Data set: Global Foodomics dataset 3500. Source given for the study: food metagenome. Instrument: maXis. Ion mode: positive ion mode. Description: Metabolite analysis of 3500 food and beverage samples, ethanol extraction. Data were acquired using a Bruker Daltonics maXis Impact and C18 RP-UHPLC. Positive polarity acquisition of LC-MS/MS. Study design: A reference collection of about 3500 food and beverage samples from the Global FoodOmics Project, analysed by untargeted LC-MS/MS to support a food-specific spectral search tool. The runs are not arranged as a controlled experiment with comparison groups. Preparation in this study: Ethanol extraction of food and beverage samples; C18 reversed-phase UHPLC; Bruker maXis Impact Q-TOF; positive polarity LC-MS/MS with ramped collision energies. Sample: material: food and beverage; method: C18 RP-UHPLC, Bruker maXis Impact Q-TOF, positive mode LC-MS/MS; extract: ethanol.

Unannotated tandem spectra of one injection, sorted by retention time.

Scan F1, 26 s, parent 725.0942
{"x": [86.0599,87.0453,104.0703,105.0742,365.1096,381.0826,540.0027,622.0292,623.0320,624.0361], "rel": [4,8,59,2,2,3,2,100,15,3]}

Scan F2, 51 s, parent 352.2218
{"x": [106.0652,112.1142,118.0863,123.0429,134.0609,144.0420,145.0277,162.0549,163.0379,165.0534,180.0663,222.1119,223.1137,352.2223], "rel": [5,5,7,16,10,8,7,71,30,13,18,100,13,15]}

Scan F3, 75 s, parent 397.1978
{"x": [119.0479,133.9696,147.0438,148.0470,150.0931,167.1195,215.1406,313.1561,314.1559,343.1744], "rel": [8,5,100,8,12,9,5,18,6,5]}

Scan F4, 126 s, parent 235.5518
{"x": [89.0396,117.0328,124.9918,135.0433,136.0500,143.0041,145.0292,161.0124,163.0383,164.0414,167.0033,171.0004,179.0226,185.0146,187.0290,189.0098,203.0243,207.0172,213.0060,231.0197], "rel": [6,13,5,32,4,21,18,5,100,13,6,5,4,5,6,4,5,6,7,8]}

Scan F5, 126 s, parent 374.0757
{"x": [117.0342,135.0441,142.9995,145.0280,161.0119,163.0389,164.0439,170.9960,179.0229,185.0133,187.0261,189.0041,203.0209,213.0078,215.0518,231.0194,237.0066,249.0271,255.0143,267.0381,273.0285,369.0460], "rel": [5,22,4,11,7,100,10,2,2,2,2,2,4,2,3,4,4,5,6,6,19,3]}

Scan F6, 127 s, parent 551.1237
{"x": [135.0414,145.0273,163.0390,164.0436,203.0258,213.0082,231.0182,249.0281,255.0194,273.0280,359.0697,369.0481,374.0762,377.0829,387.0566,393.0475,405.0700,411.0611,412.0612,423.0780,429.0678,447.0837], "rel": [4,5,100,9,2,2,4,5,2,9,2,2,6,2,3,5,6,12,5,3,16,4]}

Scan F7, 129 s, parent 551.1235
{"x": [117.0332,135.0450,145.0278,163.0389,164.0416,231.0217,237.0064,249.0291,255.0166,267.0399,273.0287,323.0439,341.0550,374.0771,387.0621,393.0512,405.0706,411.0622,412.0615,429.0722,430.0738,447.0821], "rel": [3,4,5,100,12,3,2,4,3,2,5,2,3,5,3,4,4,14,3,17,3,3]}

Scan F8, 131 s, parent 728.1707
{"x": [163.0387,164.0411,215.0530,355.1024,356.1063,359.0742,374.0766,375.0787,377.0844,378.0871,379.0905,411.0622,429.0687,551.1208,551.6263,567.0989,585.1140], "rel": [41,4,2,6,1,2,8,1,100,12,1,2,2,2,1,1,3]}

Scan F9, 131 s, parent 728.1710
{"x": [163.0388,164.0425,185.0204,215.0524,355.1044,356.1070,359.0711,374.0763,377.0846,378.0877,379.0924,411.0602,429.0703,551.1239,567.1025,585.1115], "rel": [41,4,1,2,5,1,2,6,100,13,1,2,2,1,1,3]}

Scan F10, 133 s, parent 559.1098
{"x": [135.0433,145.0285,163.0386,164.0428,252.9781,302.9974,330.9919,363.0147,373.0040,374.0027,377.0020,377.0823,378.9914,391.0116,407.0257,409.0231,410.0238,411.0313,427.0296,428.0342], "rel": [6,6,100,10,2,2,6,2,3,2,2,4,6,3,2,17,6,2,3,3]}

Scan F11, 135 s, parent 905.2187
{"x": [163.0388,164.0414,355.1032,374.0758,375.0813,383.0800,405.0650,411.0609,429.0714,430.0743,551.1230,551.6273,552.1257,552.6279,553.1179,567.1031,585.1132,586.1210,603.1191,747.1462,748.1479,749.1530], "rel": [100,11,2,78,6,3,3,3,7,2,58,31,12,2,2,4,21,5,2,21,9,3]}

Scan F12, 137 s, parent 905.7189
{"x": [163.0393,164.0418,374.0755,375.0802,377.0797,383.0858,411.0566,429.0689,551.1241,551.6268,552.1265,552.6422,553.1255,567.1044,585.1152,586.1145,587.1297,591.0969,603.1239,747.1489,748.1455,749.1598], "rel": [87,6,100,12,3,4,3,8,52,35,15,3,2,4,26,5,2,3,3,23,10,3]}

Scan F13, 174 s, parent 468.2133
{"x": [72.0833,112.1118,123.0428,129.1398,165.0555,220.0953,222.1128,223.1147,255.0686,269.0439,303.0594,323.0477,354.1307,379.1358,380.1215,381.1392,382.1132,397.1412,398.1437,452.1989,453.2011,468.2133], "rel": [1,3,6,1,7,2,100,5,1,13,1,1,1,5,1,1,1,4,2,1,2,18]}

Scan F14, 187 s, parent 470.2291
{"x": [123.0429,135.0443,155.1166,163.0379,165.0568,218.0814,219.0874,220.0966,221.1015,222.1126,283.0618,291.1681,324.0843,325.0736,340.1083,381.1439,382.1305,383.1288,452.2152,453.2070,454.2168,470.2289], "rel": [4,3,11,13,5,3,11,24,4,25,8,5,6,7,4,6,26,10,5,9,4,100]}

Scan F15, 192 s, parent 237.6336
{"x": [84.0812,105.0339,112.1090,123.0436,124.0475,137.0576,147.0432,163.0364,165.0548,222.1120,236.1255], "rel": [2,5,3,100,11,4,4,3,6,15,4]}

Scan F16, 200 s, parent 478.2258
{"x": [123.0434,155.1160,163.0404,165.0527,220.0959,221.1026,222.1125,223.1170,236.1296,317.1625,442.2266,447.7197,455.2274,455.7227,456.2301,457.2365,469.2195,469.7192,470.2169,475.2617,476.2661,478.2254], "rel": [11,11,17,11,15,11,57,33,9,9,8,10,13,12,25,8,22,26,11,27,9,100]}

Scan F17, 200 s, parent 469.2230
{"x": [99.0675,123.0438,135.0444,145.0285,155.1186,163.0394,165.0552,192.0655,220.0969,221.1001,222.1118,236.1291,293.1882,310.2130,311.2133,425.1773,454.2357,455.2188,456.2242,460.7097,461.7129,469.2238], "rel": [3,3,3,2,3,55,3,4,100,14,16,11,12,49,6,3,4,5,2,4,3,12]}

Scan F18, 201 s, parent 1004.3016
{"x": [147.0430,154.0881,180.0658,275.0892,293.1034,294.1080,319.0444,344.1104,370.0873,386.1245,388.1011,481.0999,482.1003,550.1561,551.1593,552.1641,712.2105,713.2153,842.2496,843.2582,844.2556,1004.3035], "rel": [10,4,2,2,19,3,8,3,5,2,6,9,4,100,30,6,8,4,25,11,4,6]}

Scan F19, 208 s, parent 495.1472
{"x": [147.0436,163.0388,172.1472,221.0361,222.1111,231.0445,287.0501,303.0514,331.1029,337.0624,349.0648,409.0874,420.1732,435.1333,455.2163,492.2692,493.2684,495.1469], "rel": [10,7,3,3,12,2,3,3,5,3,4,3,2,3,4,3,3,100]}

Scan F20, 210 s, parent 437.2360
{"x": [93.0361,106.0277,112.0745,123.0431,124.0392,125.0562,147.0459,151.0385,152.0428,162.0543,163.0379,169.0452,180.0643,222.1092,230.0772,248.0918,250.0722,268.0782,303.0539,309.0739,321.0397,437.2358], "rel": [1,6,2,3,10,2,1,87,8,7,3,2,1,1,3,3,2,3,1,2,2,100]}

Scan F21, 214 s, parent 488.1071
{"x": [119.0498,147.0436,148.0472,153.0154,163.0421,185.0137,192.1009,203.0251,222.1110,257.0333,271.0489,295.0497,303.0507,304.0522,321.0665,349.0576,367.0735,377.0214,392.9919,395.0275,486.2267,486.2609], "rel": [3,37,3,5,3,5,4,7,7,3,6,7,100,19,7,3,5,8,4,16,3,4]}

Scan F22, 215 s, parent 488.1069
{"x": [119.0489,147.0435,148.0475,153.0180,203.0240,219.0196,220.0996,221.0315,257.0338,270.0355,271.0466,277.0384,281.0382,295.0486,303.0498,304.0529,321.0647,323.0435,367.0689,377.0224,395.0302,396.0354], "rel": [6,51,7,8,5,6,5,5,10,5,8,5,5,19,100,14,10,7,6,14,22,5]}

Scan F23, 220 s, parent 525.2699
{"x": [147.0453,163.0412,222.1113,295.0498,303.0500,304.0517,322.1031,337.1165,340.1190,408.1934,409.1734,436.1870,437.1852,490.2298,507.2597,508.1879,508.2476,509.2542,523.2579,525.2696], "rel": [4,1,8,1,8,1,1,1,2,1,2,4,2,2,5,1,10,3,2,100]}

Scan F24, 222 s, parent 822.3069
{"x": [147.0444,163.0392,222.1118,293.0944,303.0532,630.2429,631.2429,777.3173,804.2871,806.2897,820.2894,822.3107], "rel": [10,3,3,4,4,10,4,3,4,3,22,100]}

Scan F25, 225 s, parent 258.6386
{"x": [84.0828,105.0342,123.0435,124.0479,133.0281,134.0308,135.0451,137.0601,151.0387,152.0416,163.0414,165.0527,167.0708,179.0336,180.0364,222.1128], "rel": [2,2,100,6,17,2,3,3,8,2,1,6,2,98,8,9]}

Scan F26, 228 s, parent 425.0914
{"x": [119.0486,143.0021,147.0438,148.0458,158.9937,161.0146,201.0086,203.0267,207.0183,219.0161,221.0314,237.0297,250.9884,268.9964,287.0080,288.0140,311.0017,344.0653,345.0688,379.0341,395.0291,413.0374], "rel": [8,4,100,10,5,3,5,4,3,11,4,5,8,13,33,5,5,18,3,4,9,7]}

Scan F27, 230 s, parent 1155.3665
{"x": [147.0449,293.1006,433.0554,521.1555,522.1570,523.1639,524.1597,539.1658,631.1921,665.1931,683.2078,684.2114,685.2131,701.2178,863.2771,975.3006,976.3040,977.3120,1137.3590,1138.3551,1139.3629,1155.3651], "rel": [4,7,4,100,27,5,2,7,2,2,48,16,5,3,2,11,6,2,25,14,7,8]}

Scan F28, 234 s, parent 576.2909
{"x": [123.0440,147.0451,193.0495,222.1127,223.1154,225.0789,239.1399,293.1852,294.1896,295.1895,324.1563,338.1600,526.2505,544.2651,545.2694,574.2792,576.2913], "rel": [4,11,4,100,21,5,3,89,22,3,3,4,8,25,10,4,80]}

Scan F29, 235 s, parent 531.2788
{"x": [112.0764,119.0479,147.0439,148.0470,163.0387,203.0285,293.1046,342.1340,368.1157,372.9865,391.0039,414.2029,419.0210,425.1664,426.1714,428.0884,437.0419,495.2559,496.2420,513.2699,514.2762,515.2804], "rel": [3,3,18,2,5,2,4,2,3,3,3,4,2,6,2,3,3,4,4,100,28,8]}

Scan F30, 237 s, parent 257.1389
{"x": [100.0742,148.0389,162.0539,172.0739,178.0489,178.0877,199.0957,212.0698,213.0900,226.0852,227.0606,228.0659,229.0641,240.0667,241.0732,242.0442,242.0819,243.0528,244.0580,244.0980,252.0663,254.0800], "rel": [24,24,25,27,53,32,42,53,45,31,40,100,24,33,35,28,82,43,27,25,33,64]}

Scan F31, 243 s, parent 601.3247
{"x": [147.0449,155.1197,163.0380,206.0841,222.1122,223.1157,246.0751,255.0164,273.0323,274.1063,291.1692,292.1170,303.1326,310.2122,311.2216,336.1871,349.1756,350.1845,411.0529,598.3225,599.3066,601.3234], "rel": [9,5,13,5,19,8,18,14,11,16,6,14,7,39,5,7,16,6,7,9,9,100]}

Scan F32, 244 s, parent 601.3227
{"x": [147.0451,163.0380,218.9908,222.1141,246.0752,250.1067,273.0281,274.1048,292.1190,293.1659,293.1896,310.2140,311.2126,336.1928,349.1764,363.1956,393.0631,411.0526,555.2812,599.3054,601.3231], "rel": [19,26,8,20,27,5,13,7,13,6,6,41,8,15,10,5,5,7,6,21,100]}

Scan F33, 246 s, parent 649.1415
{"x": [147.0443,163.0399,293.1038,305.0301,337.1038,338.1066,451.0623,472.0851,525.0349,559.1086,559.6123,625.1157], "rel": [12,5,2,2,100,11,4,3,4,3,6,3]}

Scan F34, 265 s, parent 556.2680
{"x": [147.0424,179.0343,182.1297,236.1266,253.1177,262.1106,307.1652,308.1667,324.1883,346.1738,510.2298,511.2241,512.2372,556.2649], "rel": [4,7,15,10,5,6,12,4,4,13,5,4,4,100]}

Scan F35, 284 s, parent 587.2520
{"x": [85.0295,97.0283,127.0400,129.0560,145.0476,203.0232,227.0236,234.9910,253.1960,254.1997,271.2053,305.0547,317.1670,326.1763,326.6732,347.0641,365.0768,397.3104,451.0739,497.2218,497.7263,519.2584], "rel": [40,20,35,18,23,16,15,15,100,17,32,28,22,47,15,23,16,27,15,41,22,37]}

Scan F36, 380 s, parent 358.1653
{"x": [98.9759,127.0385,128.0240,131.0024,147.0314,149.0119,156.0361,158.9963,167.0232,177.0056,189.0073,191.0374,201.0067,203.0201,228.0564,237.0613,277.1385,293.0532,311.0656,317.1805,335.1912,358.1624], "rel": [15,8,10,39,20,47,100,21,20,32,11,10,9,11,21,19,18,14,25,23,27,23]}

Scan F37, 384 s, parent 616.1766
{"x": [331.9527,393.9681,413.9789,455.9810,475.9934,477.9895,539.9554,539.9999,557.1573,558.0203,558.1642,559.1824,614.1806,616.1776], "rel": [5,6,4,3,9,11,3,17,28,11,16,4,10,100]}

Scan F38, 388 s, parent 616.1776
{"x": [413.9753,455.9877,475.9952,477.9912,539.9490,540.0079,557.1609,558.0140,558.1649,616.1783], "rel": [6,6,11,13,4,25,27,15,14,100]}

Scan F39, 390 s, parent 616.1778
{"x": [283.0180,331.9509,337.2777,393.9728,455.9825,475.9935,477.9872,540.0054,557.1600,558.0151,558.1704,559.1636,614.1754,616.1769], "rel": [16,8,14,6,9,11,16,38,29,12,11,6,5,100]}

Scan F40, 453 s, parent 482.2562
{"x": [81.0685,95.0869,97.1026,105.0699,109.1025,121.1011,123.1172,127.0165,133.0951,147.1180,148.9975,149.1350,183.0397,201.0507,218.9886,223.0347,337.2021,337.2745,338.2369,338.2751,359.2567,377.2632], "rel": [4,7,3,3,6,4,4,4,3,5,59,3,4,3,5,5,5,100,3,14,3,4]}

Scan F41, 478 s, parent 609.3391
{"x": [109.1010,337.1046,467.3723,468.3747,609.3397], "rel": [3,4,13,4,100]}

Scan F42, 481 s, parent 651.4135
{"x": [173.1207,184.0731,185.0774,229.1436,337.1050,338.1081,351.2276], "rel": [5,83,8,5,100,22,6]}

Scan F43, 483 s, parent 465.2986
{"x": [95.0844,97.1001,98.9854,111.1177,121.1029,127.0161,135.1140,149.1331,155.0096,183.0404,201.0509,265.2515,337.2788,339.2889,340.2939,341.2933,462.2701], "rel": [6,4,6,4,3,5,6,4,12,8,12,6,8,100,31,5,4]}

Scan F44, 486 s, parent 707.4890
{"x": [365.1353,707.4906], "rel": [4,100]}

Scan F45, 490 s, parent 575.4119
{"x": [575.4140], "rel": [100]}

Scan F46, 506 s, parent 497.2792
{"x": [441.2201,494.5666,495.3473,497.2841], "rel": [10,5,8,100]}

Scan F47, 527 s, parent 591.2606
{"x": [487.2556,531.2339,532.2431,533.2484,589.2438,591.2610], "rel": [3,7,11,6,6,100]}

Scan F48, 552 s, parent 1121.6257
{"x": [335.2582,336.2545,571.3970,572.3969,573.3986,614.4744,615.5021,843.4087,844.4068,1121.6241], "rel": [4,3,10,4,2,2,2,2,2,100]}

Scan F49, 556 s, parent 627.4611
{"x": [219.1749,335.2558,395.9698,542.0110,609.4662,624.0336,625.0310], "rel": [14,11,5,7,5,100,19]}

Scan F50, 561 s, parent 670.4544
{"x": [575.5074,667.3909,668.4007,670.4559], "rel": [4,5,6,100]}

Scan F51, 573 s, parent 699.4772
{"x": [148.9971,183.0404,184.0736,239.2317,262.2513,500.4402,573.4813,575.5024,576.4995,577.5245,599.5034,699.4810], "rel": [10,7,19,6,9,5,7,23,8,13,6,100]}

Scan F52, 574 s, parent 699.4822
{"x": [148.9970,184.0719,337.1114,384.3289,551.4964,573.4889,575.5051,576.5063,577.5211,599.5043,699.4756], "rel": [21,36,5,6,9,13,32,8,26,5,100]}

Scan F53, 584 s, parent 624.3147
{"x": [393.9691,413.9763,415.9737,455.9885,460.2250,461.2338,475.9927,477.9895,533.2548,540.0059,541.0063,558.0158,561.2864,562.2894,563.2925,593.2755,594.2807,621.3071,622.0285,622.3107,624.3174], "rel": [2,1,1,1,2,2,2,3,2,9,1,3,20,9,2,3,1,86,100,40,1]}

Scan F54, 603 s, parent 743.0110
{"x": [184.0733,250.2519,262.2528,263.2555,272.2585,280.2642,281.2691,355.2027,356.1953,357.1915,414.2141,415.2169,416.2094,426.2129,516.4778,517.4804,534.4873,535.4972,610.4146,696.5439,739.5412,740.5475], "rel": [23,7,100,18,9,16,8,12,8,7,35,7,16,9,27,11,25,15,10,15,32,9]}

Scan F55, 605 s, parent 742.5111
{"x": [95.0855,109.1008,121.1012,123.1171,135.1174,149.1327,184.0727,261.2201,263.2375,264.2408,304.2645,305.2663,306.2774,307.2827,335.2594,336.2626,337.2739,338.2774,597.4874,598.4916,599.4948,600.4981], "rel": [2,2,3,2,3,2,2,2,4,2,2,1,3,2,2,1,2,2,23,100,27,5]}

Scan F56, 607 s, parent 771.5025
{"x": [117.0914,184.0464,184.0727,291.2141,309.2437,333.2692,491.2685,493.2742,494.2762,519.2966,520.2908,521.3004,597.4932,598.4892,645.5395,649.4413,769.4908,771.5013], "rel": [3,4,24,2,2,2,4,9,6,8,2,3,8,7,3,4,2,100]}

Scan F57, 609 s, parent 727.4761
{"x": [87.0439,148.9982,200.1223,259.2394,264.2694,276.2687,277.2719,294.2769,475.2896,530.4965,531.4877,548.5057,599.4958,601.5092,602.5161,603.5382,604.5379,622.0238,704.4619,710.5511,725.5045,727.4706], "rel": [7,15,5,5,8,48,13,5,7,11,5,12,6,8,5,21,6,4,5,4,12,100]}

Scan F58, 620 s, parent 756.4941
{"x": [87.0454,121.1031,147.1150,184.0735,200.1203,261.2178,313.2724,314.2773,335.2564,336.2625,417.2473,533.3387,597.4901,598.4913,619.4720,627.4588,629.5458,630.5571,631.4327,707.4550,733.4915,756.4923], "rel": [4,4,3,8,4,13,22,5,21,6,3,4,5,6,5,3,6,3,3,3,7,100]}

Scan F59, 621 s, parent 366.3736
{"x": [69.0704,83.0850,88.0778,95.0869,97.1022,100.0742,107.0864,111.0794,114.0920,121.0998,125.0927,128.1057,135.1149,139.1129,144.1391,149.1328,156.1384,198.1820,219.2152,331.3391,349.3459,366.3754], "rel": [40,34,30,52,73,63,37,56,63,54,51,64,68,49,79,37,35,35,33,61,75,100]}

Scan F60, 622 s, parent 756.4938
{"x": [81.0702,87.0463,183.0421,184.0737,261.2243,313.2750,335.2611,336.2625,337.1070,417.2474,475.2873,491.3708,531.4101,597.4868,598.4953,629.4377,629.5474,631.4468,733.4966,733.9952,754.5148,756.4896], "rel": [4,4,4,12,8,20,16,5,5,4,6,8,5,6,6,4,10,5,6,5,5,100]}

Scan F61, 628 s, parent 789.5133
{"x": [184.0742,261.2205,263.2350,335.2599,336.2640,337.1104,337.2740,375.2534,667.4722,762.5124,763.0165,763.5193,785.5110,786.0157,786.5157,787.0232,787.5276,789.5129], "rel": [11,4,4,23,4,5,7,7,3,6,8,4,34,100,71,25,9,92]}

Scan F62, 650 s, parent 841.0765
{"x": [81.0699,87.0449,99.0796,157.1184,203.1262,337.2728,338.2784,417.2451,475.2879,533.3344,591.3725,599.5037,600.5002,617.5113,618.5159,649.4128,707.4607,765.5007,775.5324,820.5494,823.5372,841.0752], "rel": [11,18,12,10,13,100,20,18,21,18,25,49,17,22,14,30,25,10,12,11,21,24]}

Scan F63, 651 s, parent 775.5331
{"x": [124.9990,184.0734,185.0769,335.2586,337.2736,339.2930,497.3138,519.2944,520.2966,599.5051,617.5092,775.5331], "rel": [2,100,1,2,4,1,3,5,1,1,1,40]}
